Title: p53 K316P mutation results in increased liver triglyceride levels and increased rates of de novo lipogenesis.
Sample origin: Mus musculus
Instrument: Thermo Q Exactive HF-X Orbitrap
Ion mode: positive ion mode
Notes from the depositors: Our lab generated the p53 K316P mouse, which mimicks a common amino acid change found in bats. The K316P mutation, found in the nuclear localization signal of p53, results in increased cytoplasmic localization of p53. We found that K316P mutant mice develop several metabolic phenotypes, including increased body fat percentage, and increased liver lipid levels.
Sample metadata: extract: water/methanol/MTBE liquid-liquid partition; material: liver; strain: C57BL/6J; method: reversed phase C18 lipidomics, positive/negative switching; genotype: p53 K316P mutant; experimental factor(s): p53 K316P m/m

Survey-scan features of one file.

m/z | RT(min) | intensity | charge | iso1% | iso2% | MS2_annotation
975.743 | 13.67 | 3.2e7 | 1 | 56 | 55 |
844.739 | 13.70 | 1.2e9 | 1 | 61 | 18 | C53H98NO6+
573.488 | 13.70 | 9.5e8 | 1 | 42 | - |
547.473 | 13.70 | 2.7e8 | 1 | 41 | - | C35H63O4+
621.488 | 13.70 | 1.2e8 | 1 | 48 | - |
849.695 | 13.70 | 5.9e7 | 1 | 58 | - | C53H94NaO6+
940.835 | 13.70 | 3.8e7 | 1 | 57 | - |
949.728 | 13.70 | 3.5e7 | - | - | - | C61H98NaO6+
873.765 | 13.72 | 1.7e8 | - | - | - |
875.710 | 13.72 | 1.6e8 | 1 | 65 | - |
827.713 | 13.72 | 7.0e7 | 1 | 59 | 20 |
599.504 | 13.74 | 2.0e9 | 1 | 42 | - |
901.725 | 13.74 | 2.0e8 | 1 | 58 | - | C57H98NaO6+
896.770 | 13.76 | 6.6e9 | 1 | 64 | 21 | TG 54:6, C57H98O6 [M+NH4]+
879.743 | 13.76 | 6.6e8 | 1 | 59 | 20 |
571.472 | 13.76 | 1.2e8 | 1 | 36 | - | C37H63O4+
870.755 | 13.79 | 3.8e9 | 1 | 62 | 20 | TG 52:5, C55H96O6 [M+NH4]+
853.728 | 13.79 | 3.6e8 | 1 | 64 | 20 |
920.771 | 13.81 | 5.5e9 | 1 | 66 | - |
946.786 | 13.81 | 1.9e9 | 1 | 67 | - |
597.488 | 13.81 | 5.3e8 | 1 | 44 | - |
903.743 | 13.81 | 4.0e8 | 1 | 64 | - |
647.504 | 13.81 | 2.6e8 | 1 | 48 | - |
929.758 | 13.81 | 1.3e8 | 1 | 60 | - |
925.726 | 13.86 | 1.2e8 | 1 | 64 | - |
1454.012 | 13.86 | 4.8e7 | 1 | 88 | 41 |
832.739 | 13.88 | 4.9e7 | 1 | 52 | 13 | TG 49:3, C52H94O6 [M+NH4]+
858.755 | 13.90 | 3.8e8 | 1 | 60 | 20 | TG 51:4, C54H96O6 [M+NH4]+
884.771 | 13.90 | 3.0e8 | 1 | 67 | 20 |
561.488 | 13.90 | 9.8e7 | 1 | 32 | - | C36H65O4+
587.504 | 13.90 | 7.2e7 | 1 | 43 | - | C38H67O4+
841.728 | 13.90 | 2.8e7 | 1 | 57 | 25 |
948.801 | 13.92 | 1.2e9 | 1 | 67 | 23 |
931.775 | 13.92 | 1.2e8 | 1 | 72 | - |
651.535 | 13.92 | 1.1e8 | 1 | 41 | 17 |
953.756 | 13.92 | 7.0e7 | 1 | 62 | - |
922.786 | 13.95 | 4.6e9 | 1 | 64 | 22 |
905.759 | 13.95 | 4.2e8 | 1 | 61 | 21 |
625.519 | 13.95 | 2.3e8 | 1 | 45 | - |
927.741 | 13.95 | 2.0e8 | 1 | 60 | - |
